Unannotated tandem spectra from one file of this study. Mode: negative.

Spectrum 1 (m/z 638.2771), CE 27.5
Top, 50-100%: 116.9284
High, 15-50%: 160.8418

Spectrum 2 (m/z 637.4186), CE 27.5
Top, 50-100%: 325.2138; 225.1597
High, 15-50%: 116.0716; 597.6839; 193.9536; 143.0810; 468.6970; 55.0833; 57.9031

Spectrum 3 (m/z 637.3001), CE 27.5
Top, 50-100%: 637.2996
Mid, 4-15%: 59.0137; 98.9950; 403.3710; 548.6561; 305.9360; 278.1006

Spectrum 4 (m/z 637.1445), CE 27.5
Top, 50-100%: 96.9600
Low, 0-4%: 78.9589

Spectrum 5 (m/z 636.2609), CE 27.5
Top, 50-100%: 116.9284
Low, 0-4%: 99.9257

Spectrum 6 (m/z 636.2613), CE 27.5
Top, 50-100%: 116.9285
Mid, 4-15%: 99.9257

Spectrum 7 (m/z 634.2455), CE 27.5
Top, 50-100%: 116.9284
Mid, 4-15%: 99.9258

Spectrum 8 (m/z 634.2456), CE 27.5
Top, 50-100%: 116.9284

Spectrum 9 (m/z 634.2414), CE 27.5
Top, 50-100%: 634.2408
High, 15-50%: 165.0555; 150.0319; 288.1353; 127.0511
Mid, 4-15%: 270.1249; 237.0874; 109.0292; 123.0448; 394.1783; 192.0672; 108.0217
Low, 0-4%: 180.0430; 149.0242; 420.1549; 177.0438; 128.0348; 438.1648; 227.1181; 271.1099; 290.1900; 242.7562; 71.0139; 616.4295; 218.0471

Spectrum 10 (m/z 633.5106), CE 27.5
Top, 50-100%: 253.2173

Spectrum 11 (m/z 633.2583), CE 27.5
Top, 50-100%: 116.9284

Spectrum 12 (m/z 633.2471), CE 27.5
Top, 50-100%: 116.9285; 117.9286
High, 15-50%: 118.9260; 633.2496
Mid, 4-15%: 615.2399; 118.9319; 603.2346; 118.9339; 327.1243; 297.0753; 312.1008
Low, 0-4%: 388.3638; 119.0349; 529.1995; 379.1754

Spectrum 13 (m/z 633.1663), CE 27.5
Top, 50-100%: 96.9600; 223.0612; 208.0376
High, 15-50%: 164.0480
Mid, 4-15%: 179.0710
Low, 0-4%: 193.0140

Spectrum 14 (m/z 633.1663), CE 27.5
Top, 50-100%: 96.9600; 223.0612; 208.0376
High, 15-50%: 164.0480
Mid, 4-15%: 179.0710
Low, 0-4%: 193.0140

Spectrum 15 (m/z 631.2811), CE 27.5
Top, 50-100%: 116.9285
Mid, 4-15%: 297.1848

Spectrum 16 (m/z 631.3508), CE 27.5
Top, 50-100%: 315.1716; 300.1482
High, 15-50%: 97.0294
Mid, 4-15%: 631.3525; 217.1343; 98.0371; 271.1806

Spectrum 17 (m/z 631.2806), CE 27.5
Top, 50-100%: 116.9284
Low, 0-4%: 99.9258

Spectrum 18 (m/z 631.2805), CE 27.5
Top, 50-100%: 116.9284
Mid, 4-15%: 99.9257

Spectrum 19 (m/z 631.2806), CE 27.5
Top, 50-100%: 116.9284
Mid, 4-15%: 99.9257

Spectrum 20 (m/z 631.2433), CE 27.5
Top, 50-100%: 116.9284

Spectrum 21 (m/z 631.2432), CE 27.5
Top, 50-100%: 116.9285

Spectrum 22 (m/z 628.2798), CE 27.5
Top, 50-100%: 116.9284
Low, 0-4%: 99.9257

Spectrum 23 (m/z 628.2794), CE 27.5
Top, 50-100%: 116.9284

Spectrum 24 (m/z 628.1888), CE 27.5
Top, 50-100%: 61.9883

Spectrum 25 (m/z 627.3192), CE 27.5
Top, 50-100%: 568.2454
High, 15-50%: 180.0665; 387.1726; 257.1295; 209.0713
Mid, 4-15%: 146.0614; 163.0397; 119.0498; 343.1810; 266.1185; 189.0664; 134.0606; 252.1260; 191.0827
Low, 0-4%: 275.1403; 166.0748

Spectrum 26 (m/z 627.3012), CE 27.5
Top, 50-100%: 59.0137; 141.0171
High, 15-50%: 116.9284
Mid, 4-15%: 275.0614; 249.1851
Low, 0-4%: 451.4565; 573.9534

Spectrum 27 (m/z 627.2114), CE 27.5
Top, 50-100%: 116.9284

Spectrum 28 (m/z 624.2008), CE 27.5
Top, 50-100%: 150.0420; 282.0843
Mid, 4-15%: 133.0154

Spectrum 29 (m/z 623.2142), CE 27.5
Top, 50-100%: 623.2228; 178.0272
High, 15-50%: 108.0213; 339.0874; 193.0504; 177.0545; 331.9757; 332.9261; 352.7258; 59.0136; 108.8431

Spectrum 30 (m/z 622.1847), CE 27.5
Top, 50-100%: 134.0471; 280.0688
Mid, 4-15%: 204.0527; 145.0143
Low, 0-4%: 150.0422

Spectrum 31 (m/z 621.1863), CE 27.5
Top, 50-100%: 96.9600
Mid, 4-15%: 78.9588
Low, 0-4%: 59.0138

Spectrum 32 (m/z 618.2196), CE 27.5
Top, 50-100%: 61.9883

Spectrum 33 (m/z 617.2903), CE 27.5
Top, 50-100%: 567.2976; 247.1451
High, 15-50%: 187.0514; 134.0612; 257.1298
Mid, 4-15%: 522.2393; 419.1845; 133.0535
Low, 0-4%: 567.2127

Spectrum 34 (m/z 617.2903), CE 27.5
Top, 50-100%: 567.2969
High, 15-50%: 247.1452; 187.0511; 134.0608
Mid, 4-15%: 133.0533; 257.1294; 522.2391
Low, 0-4%: 419.1856

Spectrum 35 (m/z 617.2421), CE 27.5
Top, 50-100%: 617.2404; 116.9283
High, 15-50%: 100.9336; 115.9201
Mid, 4-15%: 85.0476; 253.0629; 399.0850; 304.7181

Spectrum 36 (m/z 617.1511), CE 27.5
Top, 50-100%: 96.9600
Low, 0-4%: 89.0240

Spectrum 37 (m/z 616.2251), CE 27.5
Top, 50-100%: 61.9883

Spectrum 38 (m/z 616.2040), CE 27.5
Top, 50-100%: 61.9883

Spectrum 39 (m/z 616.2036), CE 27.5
Top, 50-100%: 61.9883
Low, 0-4%: 135.0449

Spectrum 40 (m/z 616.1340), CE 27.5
Top, 50-100%: 74.9909; 136.9913; 341.0878; 161.0243
High, 15-50%: 179.0350; 135.0450
Mid, 4-15%: 274.0935; 179.0555; 89.0244

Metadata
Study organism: Selaginella moellendorffii
Mass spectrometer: Q Exactive
Project: Reference metabolome of Selaginella moellendorffii, several tissues, redundant spectra removed
